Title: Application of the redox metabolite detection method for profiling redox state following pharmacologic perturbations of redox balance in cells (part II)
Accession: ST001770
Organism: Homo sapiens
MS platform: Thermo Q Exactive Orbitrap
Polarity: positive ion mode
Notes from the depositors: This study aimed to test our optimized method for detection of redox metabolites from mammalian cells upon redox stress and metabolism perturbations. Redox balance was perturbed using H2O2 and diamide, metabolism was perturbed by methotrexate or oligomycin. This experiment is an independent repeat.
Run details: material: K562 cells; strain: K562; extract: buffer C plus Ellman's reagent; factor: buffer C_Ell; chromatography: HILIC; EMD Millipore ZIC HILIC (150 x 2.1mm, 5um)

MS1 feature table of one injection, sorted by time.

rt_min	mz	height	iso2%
10.17	241.154	1.3e5	-
10.17	100.112	1.1e5	-
10.17	184.105	1.0e5	-
10.17	213.094	9.5e4	-
10.20	324.058	9.6e5	-
10.20	405.009	8.8e5	-
10.20	616.044	6.8e5	-
10.20	422.035	5.8e5	-
10.20	205.082	5.0e5	-
10.20	760.583	4.1e5	-
10.20	168.065	3.4e5	-
10.20	415.121	3.2e5	-
10.20	625.114	3.1e5	-
10.20	277.122	2.2e5	-
10.20	132.121	2.1e5	-
10.20	428.179	2.0e5	-
10.20	827.079	1.5e5	-
10.20	90.091	1.2e5	-
10.20	535.094	1.1e5	-
10.20	610.182	9.0e4	-
10.20	91.012	7.8e4	-
10.24	239.031	6.3e5	-
10.24	144.065	6.1e5	-
10.24	841.104	4.8e5	-
10.24	166.071	4.8e5	-
10.24	348.069	3.7e5	-
10.24	360.149	3.7e5	-
10.24	274.091	2.5e5	-
10.24	536.165	1.9e5	-
10.24	572.067	1.6e5	-
10.24	105.104	1.6e5	-
10.24	863.086	1.6e5	-
10.24	184.099	1.6e5	-
10.24	611.096	1.3e5	-
10.24	159.117	1.2e5	-
10.24	235.169	1.1e5	-
10.24	125.090	1.0e5	-
10.24	76.039	6.6e4	-
10.24	116.034	6.4e4	-
10.24	150.112	5.3e4	-
10.27	144.982	3.8e5	-
10.27	104.110	2.7e5	-
10.27	171.005	2.3e5	-
10.27	404.022	2.1e5	-
10.27	791.153	2.1e5	-
10.27	262.038	1.8e5	-
10.27	175.082	1.3e5	-
10.27	176.066	1.1e5	-
10.27	237.996	1.1e5	-
10.27	813.134	9.0e4	-
10.27	283.122	8.5e4	-
10.27	104.135	8.4e4	-
10.27	342.139	7.6e4	-
10.31	260.052	3.2e5	-
10.31	195.123	2.6e5	-
10.31	191.066	2.2e5	-
10.31	115.095	1.6e5	-
10.31	263.049	1.5e5	-
10.31	376.053	8.9e4	-
10.31	172.152	8.6e4	-
10.31	82.014	7.9e4	-
10.31	409.183	6.2e4	-
10.31	83.060	5.5e4	-
10.35	652.052	3.2e5	-
10.35	868.136	1.8e5	-
10.35	297.034	1.1e5	-
10.35	265.099	1.0e5	-
10.35	261.155	1.0e5	-
10.35	431.383	9.1e4	-
10.35	198.127	8.0e4	-
10.35	192.987	6.9e4	-
10.35	399.250	5.3e4	-
10.38	255.064	6.2e5	-
10.38	365.105	3.1e5	-
10.38	450.018	1.6e5	-
10.38	347.167	1.4e5	-
10.38	171.138	1.4e5	-
10.38	277.046	1.0e5	-
10.38	528.054	9.9e4	-
10.38	304.248	9.6e4	-
10.38	355.068	9.2e4	-
10.38	537.166	7.9e4	-
10.38	532.384	7.1e4	-
10.38	277.150	7.0e4	-
10.38	228.037	6.5e4	-
10.38	448.033	5.9e4	-
10.38	220.117	5.6e4	-
10.42	400.148	2.1e5	-
10.42	251.000	1.6e5	-
10.42	137.046	1.5e5	-
10.42	147.162	9.2e4	-
10.42	252.997	8.6e4	-
10.42	156.987	8.4e4	-
10.42	451.006	7.9e4	-
10.42	139.098	7.6e4	-
10.42	486.025	7.2e4	-
10.42	157.074	7.1e4	-
10.42	358.233	6.3e4	-
10.42	257.152	5.5e4	-
10.45	241.031	9.8e5	-
10.45	129.138	9.8e5	-
10.45	349.054	5.0e5	-
10.45	232.140	4.1e5	-
10.45	235.092	3.4e5	-
10.45	112.112	3.0e5	-
10.45	231.026	2.4e5	-
10.45	263.012	2.1e5	-
10.45	255.008	1.8e5	-
10.45	233.026	1.5e5	-
10.45	371.035	1.3e5	-
10.45	72.081	1.3e5	-
10.45	236.998	1.1e5	-
10.45	513.976	1.1e5	-
10.45	436.074	9.5e4	-
10.45	104.103	9.5e4	-
10.45	190.992	8.8e4	-
10.45	265.125	8.5e4	-
10.45	297.084	8.0e4	-
10.45	349.135	7.6e4	-
10.45	89.107	6.8e4	-
10.45	476.199	6.4e4	-
10.45	788.612	6.0e4	-
10.45	128.070	5.3e4	-
10.49	158.165	4.3e5	-
10.49	234.077	3.7e5	-
10.49	492.008	2.4e5	-
10.49	187.071	2.2e5	-
10.49	293.084	1.6e5	-
10.49	274.990	1.6e5	-
10.49	233.042	1.4e5	-
10.49	174.998	1.3e5	-
10.49	208.044	1.1e5	-
10.49	186.062	1.1e5	-
10.49	730.236	1.1e5	-
10.49	464.043	1.0e5	-
10.49	290.084	1.0e5	-
10.49	328.011	1.0e5	-
10.49	318.202	9.2e4	-
10.49	250.051	9.2e4	-
10.49	248.053	6.8e4	-
10.49	448.363	6.7e4	-
10.49	664.114	6.7e4	-
10.49	209.003	6.1e4	-
10.49	258.662	5.5e4	-
10.49	215.223	4.9e4	-
10.53	276.155	2.7e5	-
10.53	268.103	2.3e5	-
10.53	142.026	2.3e5	-
10.53	241.048	1.5e5	-
10.53	164.008	1.1e5	-
10.53	139.123	9.9e4	-
10.53	287.052	9.4e4	-
10.53	261.119	7.9e4	-
10.53	189.179	5.8e4	-
10.53	172.169	5.1e4	-
10.53	263.106	4.9e4	-
10.56	253.008	4.6e5	-
10.56	340.267	1.8e5	-
10.56	326.013	1.3e5	-
10.56	330.008	8.4e4	-
10.56	184.006	8.2e4	-
10.56	464.373	8.0e4	-
10.56	285.200	8.0e4	-
10.56	155.107	5.7e4	-
10.56	125.036	4.8e4	-
10.60	338.076	4.7e5	-
10.60	262.103	4.4e5	-
10.60	184.066	3.6e5	-
10.60	262.906	2.3e5	-
10.60	276.084	1.9e5	-
10.60	97.028	1.6e5	-
10.60	213.015	1.4e5	-
10.60	373.911	1.0e5	-
10.60	254.087	9.1e4	-
10.60	237.107	9.1e4	-
10.60	304.031	9.0e4	-
10.60	278.909	7.0e4	-
10.60	261.242	6.2e4	-
10.60	113.107	5.6e4	-
10.60	150.027	4.9e4	-
10.60	664.460	4.7e4	-
10.60	438.378	4.5e4	-
10.64	142.948	6.3e5	-
10.64	221.077	4.1e5	-
10.64	192.050	2.4e5	-
10.64	261.108	2.4e5	-
10.64	230.042	2.1e5	-
10.64	452.843	1.8e5	-
10.64	243.097	1.5e5	-
10.64	358.875	1.5e5	-
10.64	234.185	1.4e5	-
10.64	168.065	1.3e5	-
10.64	332.884	8.8e4	-
10.64	360.883	7.9e4	-
10.64	275.934	6.3e4	-
10.64	458.847	5.8e4	-
10.64	383.217	5.5e4	-
10.64	265.179	5.0e4	-
10.64	259.956	4.6e4	-
10.67	438.842	9.9e5	-
